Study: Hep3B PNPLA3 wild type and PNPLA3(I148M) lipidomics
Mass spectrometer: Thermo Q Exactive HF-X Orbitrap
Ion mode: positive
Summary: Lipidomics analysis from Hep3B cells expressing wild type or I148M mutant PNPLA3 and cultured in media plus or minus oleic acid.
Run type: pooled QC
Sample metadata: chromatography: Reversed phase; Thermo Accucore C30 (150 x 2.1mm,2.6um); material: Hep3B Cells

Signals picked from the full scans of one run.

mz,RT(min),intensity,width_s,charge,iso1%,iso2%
743.617,18.32,1.8e6,10,1,51,18
423.383,18.32,1.5e6,5,1,29,-
339.289,18.32,9.3e5,6,-,-,-
652.660,18.34,1.5e6,5,1,47,-
866.780,18.37,4.1e6,5,1,55,18
940.740,18.37,3.1e6,5,1,62,-
871.736,18.37,2.5e6,5,1,29,-
890.723,18.37,2.3e6,6,1,61,-
577.519,18.37,1.4e6,16,-,-,-
549.488,18.37,1.4e6,5,1,34,-
934.804,18.37,9.1e5,12,1,69,32
898.762,18.37,6.5e5,5,-,-,-
820.703,18.37,6.3e5,22,-,-,-
887.709,18.37,6.1e5,5,1,66,-
917.740,18.38,1.4e6,8,-,-,-
662.681,18.38,1.1e6,4,1,50,-
687.571,18.38,9.9e5,8,1,51,-
883.776,18.38,7.3e5,5,-,-,-
908.788,18.38,6.6e5,12,1,51,-
1445.942,18.40,1.1e6,8,1,82,56
864.707,18.40,1.0e6,9,-,-,-
840.764,18.40,9.6e5,7,1,57,-
369.352,18.41,2.7e6,11,-,-,-
1491.007,18.41,1.6e6,16,-,-,-
1423.964,18.41,1.5e6,9,1,76,43
966.755,18.43,6.1e6,6,1,69,25
971.710,18.43,1.3e6,5,1,60,-
993.770,18.43,8.0e5,9,1,70,-
1058.836,18.45,2.4e6,6,1,62,22
964.797,18.45,9.2e5,7,1,87,-
605.550,18.45,8.1e5,7,1,49,-
831.702,18.45,8.1e5,26,-,-,-
814.692,18.46,5.9e6,6,-,-,-
898.721,18.46,2.2e6,15,1,60,21
1492.010,18.46,1.5e6,13,-,-,-
1402.975,18.46,1.4e6,7,1,89,36
865.710,18.46,1.4e6,10,-,-,-
845.662,18.46,1.3e6,9,1,50,-
844.680,18.46,1.1e6,6,-,-,-
819.646,18.46,7.8e5,7,1,74,-
840.708,18.47,7.5e6,8,1,64,24
903.662,18.47,1.6e6,6,1,51,23
1449.980,18.47,1.2e6,7,1,79,-
813.684,18.47,1.1e6,49,-,-,-
696.650,18.47,1.0e6,6,-,-,-
776.748,18.47,9.6e5,6,1,63,-
909.744,18.47,8.7e5,6,1,49,-
1471.957,18.47,6.4e5,9,1,99,76
670.633,18.47,5.8e5,11,-,-,-
864.765,18.49,5.3e6,9,-,-,-
940.797,18.49,3.6e6,5,1,78,-
914.781,18.49,2.2e6,7,1,67,-
887.689,18.49,1.7e6,6,1,70,20
992.770,18.49,1.1e6,4,-,-,-
383.331,18.50,2.8e6,5,-,-,-
946.755,18.50,7.2e5,4,-,-,-
1350.373,18.52,2.2e6,4,1,124,-
367.336,18.52,9.4e5,7,1,35,-
1379.386,18.52,7.5e5,4,1,59,-
785.607,18.52,6.7e5,20,-,-,-
769.632,18.53,2.8e6,20,1,45,-
604.538,18.53,8.7e5,6,-,-,-
892.795,18.55,6.7e6,15,1,61,23
918.811,18.55,6.4e6,5,1,77,32
923.767,18.55,3.1e6,6,1,60,21
897.751,18.55,2.8e6,7,1,40,-
945.823,18.55,1.6e6,6,1,73,25
871.735,18.55,1.6e6,5,-,-,-
658.647,18.55,1.1e6,4,1,62,-
883.776,18.55,1.0e6,4,1,64,-
680.704,18.55,8.4e5,4,1,60,-
913.725,18.55,7.0e5,7,1,63,-
939.739,18.55,6.0e5,5,-,-,-
1428.991,18.56,1.8e6,9,1,96,44
804.683,18.56,1.6e6,21,-,-,-
857.760,18.56,9.0e5,5,1,60,-
862.749,18.58,1.6e6,5,1,76,-
836.733,18.58,1.5e6,5,1,57,-
1364.960,18.58,8.6e5,13,1,77,40
916.739,18.61,7.0e6,5,1,60,-
830.698,18.61,1.3e6,26,-,-,-
921.695,18.61,1.2e6,5,1,59,-
802.694,18.61,7.2e5,21,1,61,-
1395.929,18.61,6.1e5,10,1,78,-
678.676,18.62,6.6e6,5,1,49,13
1390.976,18.62,5.6e6,11,1,83,39
660.665,18.62,4.7e6,5,1,56,14
700.659,18.62,2.5e6,5,-,-,-
872.712,18.64,3.2e6,31,1,62,21
805.686,18.64,1.1e6,21,-,-,-
890.725,18.64,9.3e5,5,1,55,-
1517.022,18.64,7.2e5,8,1,99,-
942.755,18.65,8.1e6,7,1,71,26
890.780,18.65,6.9e6,7,1,70,-
865.768,18.65,2.8e6,16,-,-,-
947.711,18.65,1.5e6,7,1,67,-
1455.006,18.65,1.3e6,10,1,95,51
847.699,18.65,1.1e6,13,-,-,-
1373.948,18.67,1.0e6,10,1,84,45
838.749,18.67,6.6e5,5,-,-,-
369.351,18.68,4.2e6,9,1,31,-
916.796,18.68,2.6e6,15,1,89,-
795.647,18.68,2.6e6,20,1,49,-
1421.942,18.68,1.6e6,10,1,89,-
966.812,18.68,1.4e6,7,-,-,-
663.571,18.68,1.3e6,7,1,50,-
828.710,18.68,8.9e5,12,-,-,-
811.622,18.68,8.7e5,19,1,52,-
757.630,18.68,8.5e5,9,1,46,-
969.773,18.70,4.0e6,6,-,-,-
1399.964,18.70,2.9e6,11,1,89,38
726.660,18.70,1.2e6,6,1,70,-
685.554,18.70,7.2e5,9,1,53,-
871.678,18.71,5.0e6,8,1,33,-
845.662,18.71,3.9e6,5,1,40,-
752.676,18.71,3.8e6,9,1,47,15
967.819,18.71,2.3e6,22,-,-,-
922.757,18.71,1.3e6,7,-,-,-
861.637,18.71,1.1e6,6,1,82,-
783.644,18.71,8.5e5,18,1,53,-
295.227,18.71,8.4e5,9,-,-,-
277.216,18.71,7.9e5,7,-,-,-
521.456,18.71,7.3e5,10,-,-,-
778.692,18.73,4.7e6,18,1,56,-
887.652,18.73,1.8e6,8,1,57,24
495.441,18.73,5.9e5,4,-,-,-
942.810,18.76,2.2e6,7,1,79,-
573.487,18.76,1.0e6,16,-,-,-
776.749,18.76,7.3e5,9,1,56,-
1447.957,18.77,2.0e6,10,1,94,67
802.765,18.77,7.1e5,5,1,68,-
909.748,18.77,6.0e5,10,-,-,-
1519.035,18.77,5.9e5,27,-,-,-
1425.979,18.79,4.6e6,8,1,86,42
1493.022,18.79,4.2e6,10,1,96,-
954.790,18.79,1.7e6,5,1,61,63
790.760,18.79,1.6e6,4,1,56,-
910.751,18.79,5.9e5,12,-,-,-
897.694,18.80,5.9e6,10,1,61,18
1424.391,18.80,2.6e6,4,1,127,-
913.668,18.80,2.2e6,10,1,64,-
846.696,18.80,2.2e6,27,-,-,-
948.767,18.80,1.2e6,12,1,67,31
234.097,18.80,8.5e5,185,-,-,-
1452.402,18.80,6.7e5,4,1,77,-
866.778,18.82,1.6e6,6,1,64,-
858.691,18.82,9.8e5,6,1,44,-
928.772,18.82,9.7e5,7,1,61,-
973.725,18.83,2.3e6,4,1,71,23
682.614,18.83,1.0e6,4,-,-,-
989.699,18.83,7.6e5,5,1,62,-
551.503,18.83,6.4e5,6,-,-,-
840.764,18.83,6.2e5,5,1,51,-
995.785,18.84,2.2e6,6,1,64,-
963.684,18.84,6.8e5,4,1,78,-
947.711,18.86,1.9e6,5,1,67,-
1451.995,18.87,2.9e6,10,1,76,-
923.711,18.87,2.3e6,11,1,74,-
854.724,18.87,2.0e6,12,1,57,-
1404.990,18.87,1.5e6,12,1,70,40
994.786,18.87,1.5e6,11,-,-,-
1473.972,18.87,1.4e6,12,1,84,61
964.796,18.87,1.1e6,5,1,81,-
599.503,18.87,1.0e6,14,-,-,-
939.685,18.87,9.7e5,12,1,68,-
938.781,18.87,7.8e5,5,1,75,-
809.662,18.87,7.5e5,15,1,65,-
804.712,18.89,4.2e6,13,1,57,-
994.842,18.89,1.4e6,5,1,55,27
974.783,18.89,6.3e5,10,1,61,-
947.839,18.92,8.2e5,11,1,56,-
921.827,18.93,1.8e6,14,1,32,-
968.824,18.93,1.8e6,23,1,74,26
603.534,18.93,1.4e6,11,-,-,-
899.761,18.93,1.4e6,7,1,60,-
847.677,18.95,6.4e6,7,1,61,21
821.663,18.95,5.1e6,5,1,63,-
1431.006,18.95,3.2e6,11,1,87,42
894.809,18.95,2.5e6,6,1,55,-
863.651,18.95,2.3e6,6,1,55,25
837.637,18.95,1.5e6,6,1,64,-
896.711,18.95,1.2e6,5,-,-,-
956.770,18.95,9.3e5,11,1,93,-
930.755,18.95,7.4e5,6,-,-,-
790.692,18.96,6.1e6,6,1,52,-
889.669,18.96,1.4e6,8,-,-,-
795.647,18.96,1.0e6,5,-,-,-
873.692,18.98,3.8e6,7,1,69,-
800.685,18.98,6.1e5,38,-,-,-
1495.037,18.99,3.8e6,18,1,88,-
881.721,18.99,2.8e6,6,-,-,-
367.336,19.01,1.9e6,4,-,-,-
759.673,19.01,1.8e6,137,-,-,-
992.828,19.01,1.1e6,5,1,86,-
946.837,19.01,9.9e5,18,-,-,-
822.717,19.02,5.9e6,7,1,51,16
848.733,19.02,5.4e6,13,1,62,22
813.637,19.02,4.8e6,13,1,58,21
709.622,19.02,7.0e5,5,-,-,-
339.289,19.02,6.2e5,23,-,-,-
495.441,19.04,6.3e6,6,1,33,7
787.622,19.04,4.3e6,8,1,78,27
467.409,19.04,3.3e6,7,1,30,-
1457.020,19.04,3.0e6,10,1,103,42
550.491,19.04,2.0e6,8,-,-,-
808.740,19.04,2.0e6,8,1,64,17
1546.320,19.04,1.4e6,6,1,79,70
370.355,19.04,1.2e6,6,-,-,-
682.614,19.04,9.7e5,6,-,-,-
1572.336,19.04,9.4e5,9,-,-,-
786.225,19.04,7.6e5,14,-,-,-
1489.334,19.04,7.5e5,4,-,-,-
760.526,19.04,6.8e5,9,-,-,-
762.605,19.04,6.7e5,4,-,-,-
1563.299,19.04,6.6e5,5,-,-,-
799.271,19.04,6.5e5,16,-,-,-
772.931,19.04,6.1e5,7,-,-,-
493.425,19.05,5.4e6,8,1,32,-
854.723,19.05,3.3e6,5,1,49,-
745.629,19.05,3.1e6,4,1,56,-
523.473,19.05,2.8e6,6,1,34,-
1541.365,19.05,2.4e6,6,1,97,55
1515.349,19.05,2.0e6,5,1,104,46
834.757,19.05,1.9e6,9,1,75,-
999.742,19.05,1.6e6,4,1,59,-
796.703,19.05,1.4e6,6,1,67,-
949.724,19.05,1.4e6,15,1,73,-
1567.381,19.05,1.3e6,7,1,118,69
1520.303,19.05,1.2e6,5,1,101,50
1394.996,19.05,1.0e6,11,-,-,-
1021.797,19.05,9.6e5,5,-,-,-
204.098,19.05,7.7e5,45,-,-,-
504.041,19.05,7.1e5,84,-,-,-
878.816,19.05,6.8e5,7,-,-,-
904.833,19.05,6.2e5,10,1,77,-
918.811,19.07,7.1e6,9,1,71,-
880.734,19.07,4.8e6,4,1,64,-
1392.990,19.07,2.9e6,11,-,-,-
520.509,19.07,2.6e6,5,1,54,-
1498.410,19.07,2.5e6,4,1,138,-
750.696,19.07,1.7e6,5,1,54,-
383.330,19.07,1.2e6,5,-,-,-
724.681,19.07,1.0e6,5,-,-,-
1528.422,19.07,8.0e5,4,1,117,-
1595.403,19.07,6.2e5,14,-,-,-
1423.021,19.07,6.1e5,11,-,-,-
892.796,19.08,3.6e6,11,1,67,-
973.725,19.08,1.5e6,4,1,75,-
1573.338,19.08,1.2e6,7,1,40,-
944.822,19.08,1.0e6,10,-,-,-
1423.960,19.08,9.1e5,12,-,-,-
802.765,19.08,8.9e5,9,-,-,-
776.749,19.08,8.4e5,4,-,-,-
1375.963,19.08,6.5e5,10,1,84,-
1366.975,19.08,6.5e5,11,-,-,-
906.754,19.10,6.7e6,9,1,60,18
547.472,19.10,5.2e6,13,1,45,-
778.764,19.10,1.7e6,4,1,54,-
764.749,19.10,6.6e5,4,-,-,-
1598.354,19.10,6.3e5,13,-,-,-
804.779,19.11,5.4e6,4,1,68,19
1393.993,19.11,2.8e6,11,-,-,-
1424.965,19.11,1.3e6,7,-,-,-
986.884,19.11,7.6e5,22,-,-,-
420.332,19.11,5.9e5,17,-,-,-
830.725,19.12,4.1e6,13,1,58,-
874.749,19.12,3.7e6,12,1,52,23
892.739,19.12,3.5e6,5,1,58,-
1401.980,19.12,1.9e6,11,1,99,58
1599.356,19.12,1.0e6,12,-,-,-
1593.397,19.12,9.5e5,16,-,-,-
1046.817,19.12,6.3e5,4,-,-,-
811.919,19.12,6.0e5,10,-,-,-
839.652,19.14,3.9e6,13,1,67,-
1449.973,19.14,1.8e6,13,1,117,-
761.587,19.14,1.2e6,33,-,-,-
1484.038,19.14,6.7e5,7,-,-,-
873.693,19.15,7.3e6,8,1,63,-
889.668,19.15,2.5e6,8,1,58,-
518.493,19.15,1.4e6,4,-,-,-
882.755,19.15,1.0e6,7,-,-,-
1625.370,19.15,7.8e5,6,-,-,-
623.503,19.15,7.2e5,18,-,-,-
574.491,19.15,6.9e5,16,-,-,-
1427.994,19.17,4.4e6,12,1,93,50
915.683,19.17,3.4e6,7,1,54,-
847.677,19.17,3.2e6,5,1,65,-
925.771,19.17,1.4e6,8,-,-,-
865.663,19.17,1.0e6,6,-,-,-
1669.428,19.17,7.0e5,10,1,132,92
864.654,19.17,7.0e5,5,-,-,-
1643.411,19.17,6.9e5,6,1,113,100
595.472,19.17,6.8e5,4,-,-,-
1674.383,19.17,6.8e5,4,1,83,72
932.770,19.18,2.4e6,12,1,70,24
950.780,19.18,2.4e6,7,1,66,33
825.685,19.18,2.2e6,11,-,-,-
573.488,19.20,1.7e6,20,-,-,-
1594.402,19.20,1.0e6,13,-,-,-
524.475,19.20,7.1e5,4,-,-,-
1695.442,19.20,6.6e5,8,1,117,71
1483.035,19.20,5.8e5,10,-,-,-
214.399,19.21,1.3e6,21,-,-,-
1619.411,19.21,9.2e5,11,1,110,79
411.362,19.21,7.7e5,4,-,-,-
1455.013,19.23,4.1e6,8,1,53,-
519.441,19.23,3.1e6,11,1,39,-
754.692,19.23,2.7e6,6,1,53,-
601.519,19.23,2.7e6,15,1,46,-
577.519,19.23,2.4e6,6,-,-,-
724.681,19.23,1.4e6,5,-,-,-
841.656,19.23,1.1e6,11,-,-,-
1478.002,19.23,1.1e6,11,1,48,-
613.570,19.23,8.0e5,4,-,-,-
936.743,19.24,3.7e6,5,1,76,22
901.647,19.24,2.9e6,5,1,58,34
781.612,19.24,1.9e6,4,1,52,-
603.441,19.24,1.5e6,4,1,51,-
467.315,19.24,1.5e6,4,1,28,-
725.687,19.24,1.5e6,47,-,-,-
739.568,19.24,1.5e6,5,1,34,-
1656.394,19.24,1.3e6,4,-,-,-
536.382,19.24,1.1e6,4,-,-,-
455.315,19.24,1.1e6,4,-,-,-
664.696,19.24,9.9e5,4,-,-,-
577.425,19.24,9.4e5,4,-,-,-
509.362,19.24,9.1e5,4,-,-,-
441.299,19.24,8.9e5,6,-,-,-
1681.407,19.24,8.2e5,4,1,143,-
659.509,19.24,7.7e5,9,-,-,-
523.378,19.24,6.7e5,4,-,-,-
591.440,19.24,6.5e5,4,-,-,-
546.285,19.24,6.0e5,48,-,-,-
713.551,19.26,1.5e6,5,1,50,-
671.503,19.26,1.4e6,4,-,-,-
645.488,19.26,1.4e6,6,-,-,-
535.378,19.26,1.3e6,5,-,-,-
399.252,19.26,1.2e6,7,-,-,-
727.565,19.26,7.8e5,5,-,-,-
856.739,19.27,6.7e6,11,1,66,-
1454.010,19.27,4.3e6,9,-,-,-
975.742,19.27,3.8e6,6,1,73,25
991.715,19.27,2.1e6,6,1,65,30
1475.987,19.27,1.9e6,11,1,83,-
700.606,19.27,1.7e6,59,-,-,-
551.503,19.27,1.6e6,5,-,-,-
1250.136,19.27,1.3e6,5,1,100,63
1267.151,19.27,1.1e6,11,1,80,-
1407.004,19.27,7.8e5,11,-,-,-
383.331,19.27,6.2e5,4,-,-,-
703.540,19.27,6.0e5,30,-,-,-
949.725,19.29,4.3e6,4,1,51,-
945.823,19.29,2.0e6,5,-,-,-
965.700,19.29,1.5e6,4,1,70,-
1001.755,19.29,1.3e6,5,1,75,-
1026.812,19.29,1.1e6,5,1,67,-
861.695,19.29,6.1e5,8,-,-,-
1017.731,19.29,5.9e5,6,-,-,-
1433.023,19.30,2.1e6,12,1,98,55
1572.428,19.30,1.9e6,4,1,154,-
1024.819,19.30,1.1e6,4,-,-,-
866.778,19.30,1.0e6,6,1,73,-
900.765,19.32,2.6e6,13,-,-,-
599.503,19.32,1.2e6,11,1,36,-
887.709,19.32,8.5e5,4,-,-,-
1222.106,19.32,7.7e5,4,-,-,-
837.608,19.32,6.5e5,4,-,-,-
811.678,19.33,3.4e6,15,1,57,-
1497.052,19.33,2.6e6,12,1,99,51
865.667,19.33,2.6e6,12,1,59,-
985.880,19.34,2.6e6,166,-,-,-
535.472,19.34,2.3e6,7,-,-,-
836.733,19.34,1.6e6,5,1,58,-
561.488,19.34,1.6e6,8,-,-,-
801.636,19.34,1.1e6,4,-,-,-
604.538,19.34,1.1e6,3,-,-,-
239.149,19.34,7.3e5,32,-,-,-
887.751,19.34,5.9e5,6,-,-,-
915.684,19.36,6.0e6,8,1,56,-
950.780,19.36,5.3e6,8,1,62,-
665.655,19.36,3.7e6,246,-,-,-
785.663,19.36,3.6e6,7,1,55,21
937.787,19.36,2.5e6,7,1,57,-
851.703,19.36,1.5e6,13,-,-,-
545.456,19.36,1.5e6,12,-,-,-
507.441,19.36,1.1e6,7,-,-,-
878.731,19.36,1.0e6,9,-,-,-
563.503,19.36,1.0e6,7,-,-,-
290.269,19.36,9.9e5,14,-,-,-
509.456,19.36,9.4e5,5,-,-,-
1752.426,19.36,8.8e5,5,-,-,-
686.657,19.36,6.5e5,14,-,-,-
873.694,19.37,6.9e6,5,1,63,-
889.667,19.37,3.0e6,5,1,54,-
523.472,19.37,3.0e6,7,1,37,-
936.796,19.37,2.5e6,10,-,-,-
1747.474,19.37,1.7e6,6,1,110,-
912.767,19.37,1.6e6,6,-,-,-
862.749,19.37,1.5e6,16,1,57,-
902.630,19.37,1.3e6,4,1,59,-
